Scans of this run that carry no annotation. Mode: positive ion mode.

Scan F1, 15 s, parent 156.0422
156.042 / 100;
74.097 / 16;
130.063 / 12;
110.071 / 5;
98.919 / 2;
96.922 / 2;
96.968 / 1;
112.052 / 1;
75.100 / 1;
131.066 / 1

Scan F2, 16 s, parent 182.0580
182.058 / 100;
125.021 / 11;
100.112 / 2;
140.068 / 1

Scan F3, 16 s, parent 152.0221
136.048 / 100;
128.019 / 62;
100.024 / 33;
152.022 / 27;
130.017 / 26;
129.020 / 19;
105.003 / 19;
102.022 / 13;
146.030 / 12;
118.035 / 12;
82.945 / 10;
101.025 / 9;
86.993 / 7;
107.001 / 6;
82.014 / 5;
120.033 / 5;
148.027 / 5;
106.004 / 4;
147.031 / 4;
110.009 / 4;
123.014 / 4;
119.036 / 3

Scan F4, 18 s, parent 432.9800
396.998 / 100;
80.948 / 25;
398.001 / 11;
112.896 / 11;
82.945 / 9;
135.003 / 8;
359.043 / 6;
398.999 / 6;
337.061 / 6;
114.893 / 6;
96.922 / 5;
191.040 / 4;
164.930 / 3;
375.016 / 3;
198.862 / 2;
196.867 / 2;
215.964 / 2;
138.907 / 2

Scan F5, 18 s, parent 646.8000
112.896 / 100;
114.893 / 47;
96.922 / 46;
403.008 / 22;
353.033 / 21;
354.034 / 20;
98.919 / 20;
355.034 / 17;
337.060 / 14;
80.949 / 12;
191.040 / 11;
315.079 / 11;
418.989 / 9;
203.056 / 9;
381.032 / 8;
150.979 / 8;
116.892 / 7;
196.880 / 7;
219.029 / 7;
397.000 / 7;
104.107 / 6;
207.017 / 6

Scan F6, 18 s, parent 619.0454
403.007 / 100;
112.896 / 31;
96.922 / 16;
381.019 / 13;
114.893 / 12;
80.948 / 11;
404.010 / 10;
164.930 / 9;
135.003 / 9;
98.919 / 6;
191.040 / 6;
438.977 / 6;
207.014 / 5;
82.946 / 5;
150.978 / 4;
315.084 / 4;
203.055 / 4;
402.932 / 3;
440.982 / 3;
337.067 / 3

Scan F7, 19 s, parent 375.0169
375.016 / 100;
80.948 / 33;
135.003 / 17;
285.021 / 8;
303.031 / 6;
82.945 / 4;
196.868 / 4;
154.969 / 2;
331.051 / 2;
210.989 / 2;
280.961 / 2;
112.895 / 2;
164.932 / 2;
317.014 / 2;
212.975 / 2;
194.962 / 2;
315.071 / 1;
271.013 / 1;
203.056 / 1;
96.923 / 1;
191.043 / 1;
329.015 / 1

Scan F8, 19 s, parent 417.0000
381.025 / 100;
199.991 / 27;
382.028 / 12;
359.043 / 9;
255.032 / 9;
323.019 / 7;
337.035 / 6;
269.048 / 5;
62.982 / 4;
353.031 / 3;
236.998 / 3;
204.024 / 2

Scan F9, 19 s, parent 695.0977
315.079 / 100;
359.043 / 70;
337.061 / 47;
403.007 / 22;
269.048 / 15;
695.096 / 10;
204.024 / 10;
316.082 / 10;
360.047 / 9;
112.896 / 8;
287.063 / 6;
338.069 / 6;
199.993 / 5;
182.044 / 5;
132.005 / 5;
353.038 / 5;
315.045 / 4;
331.058 / 4;
203.055 / 4;
257.078 / 3;
381.028 / 3;
255.035 / 2

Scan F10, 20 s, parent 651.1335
315.079 / 100;
359.043 / 52;
316.082 / 13;
269.048 / 7;
360.047 / 6;
287.058 / 3;
182.043 / 3;
199.991 / 2

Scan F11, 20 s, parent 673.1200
337.061 / 100;
315.079 / 64;
381.025 / 51;
338.065 / 12;
199.991 / 10;
316.082 / 8;
204.024 / 8;
160.060 / 5;
673.116 / 5;
382.028 / 5;
331.052 / 5;
279.055 / 4;
359.042 / 4;
132.003 / 3;
203.080 / 3;
315.044 / 3;
221.091 / 3;
132.067 / 2;
255.037 / 2;
293.102 / 2;
182.045 / 2;
112.896 / 2

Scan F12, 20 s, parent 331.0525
331.053 / 100;
287.054 / 15;
225.055 / 11;
243.065 / 10;
211.069 / 9;
56.965 / 6;
305.065 / 6;
269.044 / 5;
199.075 / 4;
164.930 / 3;
149.069 / 3;
287.120 / 3;
211.108 / 3;
143.032 / 2;
288.056 / 2;
125.107 / 2;
217.089 / 2;
261.079 / 2;
203.056 / 2;
164.025 / 2;
212.092 / 2;
181.067 / 2

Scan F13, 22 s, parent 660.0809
315.079 / 100;
276.143 / 16;
316.087 / 12;
316.141 / 7;
258.133 / 5;
294.153 / 4;
230.139 / 3;
182.042 / 3;
369.001 / 3

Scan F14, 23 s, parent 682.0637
315.079 / 100;
316.082 / 14;
389.973 / 10;
345.983 / 5;
390.980 / 4;
315.027 / 3;
182.045 / 3;
316.142 / 2

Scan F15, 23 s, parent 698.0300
315.078 / 100;
316.088 / 15;
405.955 / 14;
353.034 / 7;
315.044 / 6;
406.957 / 3;
361.962 / 2;
160.062 / 2

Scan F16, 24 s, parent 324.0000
264.987 / 100;
142.950 / 48;
239.009 / 40;
194.104 / 28;
149.020 / 23;
80.949 / 21;
204.063 / 17;
197.002 / 17;
181.953 / 17;
283.001 / 16;
162.051 / 15;
147.048 / 15;
251.983 / 14;
145.033 / 9;
238.003 / 9;
158.998 / 8;
142.939 / 8;
221.000 / 7;
221.036 / 7;
158.960 / 7;
182.997 / 7;
198.956 / 7

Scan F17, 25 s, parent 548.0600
324.001 / 100;
264.987 / 47;
367.992 / 36;
325.009 / 16;
239.011 / 13;
339.977 / 11;
368.999 / 10;
383.970 / 9;
280.014 / 9;
346.014 / 7;
281.994 / 7;
302.022 / 6;
200.971 / 5;
384.970 / 5;
203.054 / 5;
146.053 / 5;
196.978 / 4;
251.986 / 4;
448.112 / 4;
53.921 / 3

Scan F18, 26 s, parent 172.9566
149.940 / 100;
131.930 / 34;
90.903 / 33;
138.020 / 23;
151.937 / 17;
128.107 / 15;
86.096 / 10;
167.951 / 8;
102.027 / 7;
149.961 / 6;
133.927 / 6;
129.015 / 5;
150.943 / 4;
92.900 / 4;
150.014 / 4;
124.022 / 4;
108.914 / 3;
113.964 / 3;
133.028 / 3;
132.102 / 3;
131.950 / 3;
122.019 / 3

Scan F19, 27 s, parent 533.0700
324.001 / 100;
264.988 / 51;
367.991 / 26;
325.004 / 15;
251.984 / 9;
280.010 / 8;
239.008 / 8;
236.973 / 8;
281.994 / 7;
369.003 / 6;
238.005 / 5;
158.961 / 5;
197.000 / 4;
282.999 / 3;
222.954 / 3;
265.993 / 3;
212.971 / 3;
189.089 / 2;
198.956 / 2;
196.977 / 2

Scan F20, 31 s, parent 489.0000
378.003 / 100;
403.982 / 87;
393.999 / 77;
375.989 / 49;
360.000 / 39;
430.952 / 15;
208.908 / 12;
317.962 / 10;
357.982 / 10;
276.959 / 10;
288.932 / 10;
422.002 / 9;
444.970 / 9;
348.949 / 8;
285.959 / 8;
63.916 / 6

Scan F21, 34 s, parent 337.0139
267.045 / 100;
215.087 / 89;
311.035 / 55;
197.077 / 47;
142.000 / 45;
116.967 / 25;
195.028 / 25;
285.061 / 23;
249.038 / 22;
293.029 / 18;
156.015 / 17;
312.039 / 15;
172.009 / 11;
70.066 / 9;
139.983 / 8;
153.999 / 8;
204.027 / 7;
183.026 / 6;
216.090 / 6;
268.051 / 6;
185.042 / 6;
132.005 / 5

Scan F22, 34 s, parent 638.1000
160.060 / 100;
293.097 / 61;
132.066 / 29;
294.102 / 9;
161.066 / 5;
498.025 / 3;
231.195 / 3;
66.097 / 2

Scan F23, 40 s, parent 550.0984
188.071 / 100;
205.097 / 31;
146.060 / 16;
189.074 / 12;
302.019 / 7;
346.009 / 7;
112.100 / 7;
206.100 / 4;
347.017 / 3;
188.047 / 3;
144.083 / 3;
159.094 / 2

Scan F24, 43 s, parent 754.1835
188.071 / 100;
205.097 / 67;
346.009 / 24;
302.024 / 14;
189.076 / 13;
206.103 / 10;
146.061 / 9;
347.019 / 5;
112.100 / 4;
333.226 / 3;
354.751 / 3;
249.950 / 2

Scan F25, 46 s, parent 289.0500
261.054 / 100;
279.064 / 30;
262.058 / 13;
217.065 / 13;
192.036 / 10;
84.961 / 8;
235.079 / 8;
248.903 / 7;
215.052 / 6;
56.966 / 6;
243.047 / 5;
280.070 / 5;
192.914 / 5;
174.025 / 5;
261.029 / 4;
233.062 / 3;
266.913 / 2;
85.029 / 2

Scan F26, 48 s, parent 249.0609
226.954 / 100;
249.060 / 87;
208.944 / 77;
203.938 / 64;
188.071 / 42;
227.941 / 22;
116.072 / 20;
155.975 / 18;
185.929 / 16;
146.061 / 15;
176.073 / 11;
192.913 / 10;
226.933 / 8;
202.936 / 7;
226.925 / 7;
238.953 / 7;
245.953 / 6;
232.063 / 6;
132.082 / 4

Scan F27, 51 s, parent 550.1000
188.071 / 100;
205.097 / 48;
189.076 / 11;
146.062 / 6;
427.493 / 6;
430.958 / 6;
365.141 / 6;
112.100 / 5;
76.011 / 5;
94.888 / 4

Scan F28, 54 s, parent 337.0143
267.044 / 100;
215.087 / 69;
311.034 / 58;
197.076 / 54;
141.998 / 47;
116.967 / 26;
216.091 / 25;
195.027 / 24;
315.890 / 12;
156.015 / 12;
268.051 / 12;
153.999 / 12;
249.037 / 11;
248.976 / 10;
70.066 / 10;
285.061 / 9;
120.082 / 9;
293.028 / 8;
139.984 / 8;
183.026 / 7;
266.987 / 7;
217.085 / 7

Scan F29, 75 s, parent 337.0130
267.045 / 100;
215.087 / 66;
311.040 / 42;
197.079 / 40;
195.028 / 34;
142.000 / 31;
315.888 / 28;
209.953 / 25;
268.049 / 15;
285.058 / 14;
293.027 / 11;
153.999 / 11;
116.967 / 10;
227.964 / 9;
139.984 / 8;
249.038 / 7;
182.033 / 7;
222.792 / 7;
156.015 / 7;
197.063 / 7;
217.085 / 6;
78.037 / 6

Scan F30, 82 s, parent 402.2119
202.108 / 100;
402.213 / 48;
123.118 / 33;
145.051 / 21;
362.874 / 7;
203.113 / 7;
151.827 / 5;
311.195 / 5;
81.071 / 5;
268.936 / 5;
326.404 / 5

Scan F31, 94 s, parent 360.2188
146.098 / 100;
360.219 / 41;
123.117 / 24;
128.089 / 14;
145.104 / 13;
106.068 / 12;
147.103 / 4;
102.092 / 4;
115.040 / 4;
87.045 / 3;
81.070 / 3;
84.081 / 3;
95.086 / 3;
91.956 / 3;
53.974 / 2;
53.944 / 2;
58.992 / 2

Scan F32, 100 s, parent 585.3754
102.091 / 100;
202.108 / 38;
585.373 / 35;
123.118 / 18;
84.082 / 12;
284.190 / 10;
103.095 / 8;
145.051 / 5;
128.109 / 4;
402.219 / 3;
483.853 / 3;
203.113 / 3;
80.092 / 3;
195.249 / 2;
84.077 / 2;
224.921 / 2

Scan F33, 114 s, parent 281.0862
206.039 / 100;
124.087 / 88;
281.086 / 85;
205.047 / 70;
204.044 / 60;
108.044 / 45;
158.007 / 41;
125.091 / 34;
156.011 / 28;
157.015 / 26;
92.049 / 18;
109.048 / 18;
214.117 / 10;
213.114 / 8;
207.042 / 7;
93.053 / 7;
122.071 / 7;
68.050 / 4;
159.011 / 4;
110.060 / 3;
95.060 / 3;
126.094 / 2

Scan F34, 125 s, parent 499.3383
198.149 / 100;
102.091 / 86;
499.340 / 28;
100.075 / 24;
199.155 / 12;
123.118 / 4;
128.108 / 3;
81.070 / 3;
224.152 / 3;
214.141 / 3;
137.163 / 3;
103.095 / 2;
101.949 / 2

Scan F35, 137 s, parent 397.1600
397.160 / 100;
103.040 / 7;
361.188 / 3;
71.086 / 2;
78.040 / 1;
250.819 / 1;
333.852 / 1;
311.705 / 1

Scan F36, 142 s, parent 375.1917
261.086 / 100;
187.089 / 29;
215.084 / 20;
262.095 / 17;
199.089 / 6;
243.078 / 5;
259.079 / 5;
173.075 / 5;
153.896 / 4;
259.111 / 4

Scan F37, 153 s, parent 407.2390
128.109 / 100;
287.196 / 45;
86.097 / 37;
323.200 / 11;
288.204 / 10;
129.112 / 8;
245.190 / 7;
241.194 / 5;
102.092 / 4;
241.171 / 3;
89.060 / 3;
130.035 / 3;
115.021 / 3;
156.077 / 3;
276.076 / 3;
115.095 / 3;
103.917 / 3;
82.945 / 3

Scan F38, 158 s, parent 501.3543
102.091 / 100;
501.355 / 26;
123.118 / 12;
118.088 / 10;
81.071 / 4;
103.096 / 3;
128.108 / 2;
124.113 / 2

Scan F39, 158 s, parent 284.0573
261.041 / 100;
262.049 / 14;
85.029 / 11;
279.057 / 5;
84.081 / 5;
82.066 / 4;
225.024 / 4;
151.978 / 4;
245.072 / 4;
69.071 / 4;
72.938 / 3;
243.032 / 3;
97.065 / 3;
83.086 / 3;
263.084 / 3;
81.070 / 3;
84.960 / 3;
266.178 / 3;
187.007 / 3;
95.086 / 3;
55.935 / 3;
71.086 / 2

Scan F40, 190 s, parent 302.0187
194.941 / 100;
212.951 / 58;
217.960 / 28;
112.101 / 24;
226.897 / 23;
84.960 / 22;
237.911 / 19;
263.907 / 10;
184.958 / 9;
208.885 / 8;
256.886 / 8;
85.029 / 6;
251.889 / 6;
166.947 / 5;
238.875 / 5;
216.956 / 5;
284.740 / 5;
70.066 / 5;
99.092 / 4;
156.969 / 4;
102.093 / 4;
112.093 / 4

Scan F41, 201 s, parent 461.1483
415.143 / 100;
341.106 / 30;
416.145 / 30;
342.113 / 8;
131.003 / 6;
112.992 / 5;
95.086 / 5;
397.144 / 5;
384.010 / 4;
288.236 / 4;
186.150 / 4;
274.818 / 3;
85.119 / 3;
54.950 / 3;
83.993 / 3

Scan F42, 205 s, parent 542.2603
285.184 / 100;
303.195 / 49;
126.023 / 34;
160.135 / 28;
286.190 / 23;
461.222 / 15;
479.235 / 13;
243.140 / 10;
205.124 / 10;
304.202 / 10;
89.060 / 9;
191.108 / 7;
141.020 / 7;
304.352 / 7;
367.286 / 7;
377.784 / 7;
117.887 / 7;
380.150 / 7;
217.126 / 6;
72.915 / 5

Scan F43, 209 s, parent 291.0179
133.065 / 100;
268.002 / 34;
55.935 / 20;
286.012 / 15;
134.068 / 12;
223.976 / 11;
209.997 / 10;
183.011 / 8;
228.007 / 8;
160.060 / 8;
224.041 / 7;
194.005 / 7;
269.006 / 6;
132.065 / 6;
225.042 / 5;
105.070 / 5;
196.021 / 3;
224.016 / 3;
243.058 / 3;
178.981 / 3;
184.992 / 3;
179.988 / 3

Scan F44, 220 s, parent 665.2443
315.138 / 100;
188.071 / 99;
315.101 / 91;
233.091 / 47;
316.142 / 29;
333.107 / 25;
205.097 / 23;
101.024 / 20;
269.096 / 16;
189.077 / 14;
187.089 / 13;
291.101 / 12;
316.103 / 11;
232.085 / 11;
215.084 / 8;
443.150 / 7;
334.114 / 7;
162.056 / 5;
172.078 / 4;
234.098 / 4;
270.098 / 4;
160.077 / 4

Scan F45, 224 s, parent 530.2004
443.141 / 100;
172.943 / 43;
425.130 / 37;
190.953 / 36;
195.959 / 29;
444.144 / 27;
213.969 / 23;
154.932 / 14;
407.119 / 13;
426.133 / 10;
345.174 / 9;
327.162 / 7;
363.184 / 7;
445.140 / 7;
466.157 / 5;
56.965 / 3;
408.123 / 3;
484.168 / 3;
136.923 / 3;
346.176 / 3;
448.155 / 2;
427.141 / 2

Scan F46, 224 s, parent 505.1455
343.135 / 100;
113.964 / 93;
211.931 / 67;
131.974 / 39;
443.144 / 37;
441.102 / 31;
423.091 / 30;
344.140 / 27;
361.145 / 24;
270.197 / 20;
234.947 / 16;
172.945 / 14;
213.972 / 14;
154.992 / 13;
345.142 / 12;
327.130 / 11;
442.114 / 10;
190.956 / 10;
425.141 / 10;
115.965 / 10;
193.924 / 9;
253.197 / 9

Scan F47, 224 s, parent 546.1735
113.964 / 100;
343.135 / 86;
211.931 / 85;
131.974 / 46;
441.103 / 37;
234.946 / 35;
423.092 / 26;
213.969 / 23;
154.990 / 21;
344.139 / 21;
464.118 / 16;
229.942 / 16;
361.146 / 15;
213.931 / 13;
442.106 / 11;
231.979 / 10;
115.965 / 10;
253.195 / 9;
236.950 / 7;
424.103 / 7;
193.923 / 7;
465.130 / 7

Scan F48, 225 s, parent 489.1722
443.141 / 100;
425.131 / 44;
172.943 / 28;
444.143 / 27;
190.956 / 23;
195.961 / 16;
345.177 / 12;
363.188 / 7;
213.972 / 7;
407.125 / 6;
426.139 / 5;
327.168 / 5;
154.935 / 4;
89.060 / 4;
445.142 / 4;
91.926 / 4;
344.898 / 3;
248.234 / 3

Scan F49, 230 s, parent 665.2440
315.138 / 100;
315.101 / 93;
188.070 / 81;
233.092 / 59;
511.205 / 24;
443.150 / 24;
316.140 / 14;
333.110 / 14;
172.077 / 14;
205.100 / 12;
187.089 / 11;
529.214 / 10;
269.095 / 10;
101.024 / 9;
488.276 / 9;
162.056 / 9;
160.077 / 8;
232.086 / 8;
489.284 / 7;
180.792 / 7;
560.827 / 7;
229.099 / 7

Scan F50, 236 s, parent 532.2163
445.157 / 100;
172.943 / 94;
195.959 / 91;
190.953 / 89;
213.969 / 86;
427.145 / 32;
154.932 / 27;
446.159 / 26;
486.190 / 16;
428.155 / 12;
347.193 / 7;
487.195 / 6;
409.142 / 6;
365.202 / 4;
177.949 / 4;
89.060 / 4;
135.118 / 4;
161.135 / 4;
56.966 / 4;
447.159 / 4;
76.040 / 4;
415.311 / 4

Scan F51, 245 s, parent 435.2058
435.206 / 100;
204.044 / 72;
124.087 / 46;
139.112 / 28;
214.159 / 21;
188.146 / 14;
206.157 / 11;
294.120 / 11;
156.013 / 9;
417.203 / 9;
202.162 / 9;
132.082 / 9;
282.095 / 9;
312.131 / 9;
232.173 / 8;
264.161 / 7;
93.058 / 7;
108.045 / 5;
233.143 / 5;
148.077 / 4;
372.090 / 4;
163.065 / 4

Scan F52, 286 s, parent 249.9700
226.954 / 100;
203.938 / 62;
208.944 / 53;
185.928 / 24;
227.955 / 10;
81.070 / 9;
209.947 / 6;
204.942 / 6;
226.933 / 5;
95.086 / 4;
57.070 / 3;
249.972 / 3;
79.055 / 2;
228.953 / 2

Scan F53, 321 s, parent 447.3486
429.336 / 100;
411.326 / 86;
387.325 / 69;
95.085 / 67;
401.341 / 66;
447.355 / 62;
81.070 / 48;
119.086 / 38;
430.340 / 37;
105.070 / 35;
83.085 / 34;
69.070 / 34;
175.148 / 34;
161.132 / 29;
133.101 / 29;
67.054 / 29;
412.332 / 26;
109.101 / 26;
107.086 / 26;
402.344 / 26;
145.101 / 25;
97.102 / 24

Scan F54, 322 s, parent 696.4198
184.073 / 100;
86.096 / 33;
513.355 / 23;
146.982 / 16;
514.366 / 10;
637.347 / 7;
514.433 / 6;
104.108 / 5;
109.102 / 4;
125.001 / 4;
638.354 / 2

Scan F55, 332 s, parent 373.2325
327.226 / 100;
90.977 / 92;
328.230 / 27;
373.236 / 23;
329.245 / 4;
81.070 / 3;
95.085 / 3;
109.101 / 3

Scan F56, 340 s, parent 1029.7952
561.412 / 100;
339.250 / 38;
562.415 / 38;
563.427 / 24;
491.371 / 24;
492.374 / 10;
561.329 / 4;
564.443 / 4;
247.170 / 3;
281.177 / 3;
537.422 / 2

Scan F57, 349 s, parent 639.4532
639.455 / 100;
361.232 / 100;
359.216 / 29;
362.236 / 22;
360.225 / 7;
621.456 / 6;
359.256 / 5;
81.070 / 3;
59.050 / 2

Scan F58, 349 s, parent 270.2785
57.070 / 100;
71.086 / 85;
83.086 / 63;
69.071 / 59;
84.081 / 49;
95.086 / 47;
70.066 / 30;
60.045 / 23;
55.055 / 22;
97.102 / 21;
252.270 / 20;
109.102 / 18;
217.197 / 18;
57.068 / 17;
71.083 / 17;
187.113 / 17;
254.250 / 17;
67.055 / 16;
85.102 / 16;
207.009 / 14;
168.045 / 12;
240.271 / 12

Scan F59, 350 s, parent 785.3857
617.474 / 100;
618.475 / 44;
337.235 / 13;
619.483 / 12;
339.256 / 11;
311.297 / 3;
339.218 / 2;
554.901 / 2;
184.074 / 2;
574.814 / 2

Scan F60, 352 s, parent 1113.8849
617.475 / 100;
339.250 / 48;
618.478 / 41;
239.165 / 11;
340.260 / 9;
337.240 / 9;
619.493 / 8;
104.107 / 6;
519.413 / 3;
591.468 / 2;
515.540 / 2

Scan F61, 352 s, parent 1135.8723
639.455 / 100;
361.232 / 81;
640.460 / 41;
359.217 / 34;
362.241 / 15;
617.487 / 13;
261.147 / 12;
62.982 / 5;
360.224 / 4;
641.472 / 4;
819.308 / 3;
341.407 / 3;
479.899 / 3;
124.896 / 2;
124.143 / 2

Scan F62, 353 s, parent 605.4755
605.475 / 100;
339.250 / 67;
325.234 / 22;
340.253 / 18;
565.391 / 4;
566.395 / 3;
254.066 / 3;
337.241 / 3;
131.117 / 3;
109.030 / 2;
237.113 / 2;
380.065 / 2;
109.102 / 2;
66.963 / 2

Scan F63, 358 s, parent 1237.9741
361.232 / 100;
641.471 / 37;
362.236 / 16;
642.476 / 14;
619.489 / 9;
339.250 / 5;
325.210 / 5;
361.169 / 3;
620.508 / 3

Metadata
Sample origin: Homo sapiens
Mass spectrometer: Q Exactive
Study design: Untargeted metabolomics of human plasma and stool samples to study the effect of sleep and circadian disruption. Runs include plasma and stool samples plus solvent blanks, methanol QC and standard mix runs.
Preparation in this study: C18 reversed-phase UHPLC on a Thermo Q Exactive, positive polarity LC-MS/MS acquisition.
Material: blood plasma
Method: C18 RP-UHPLC, positive mode, Q Exactive
Project: ONR HumanStudy
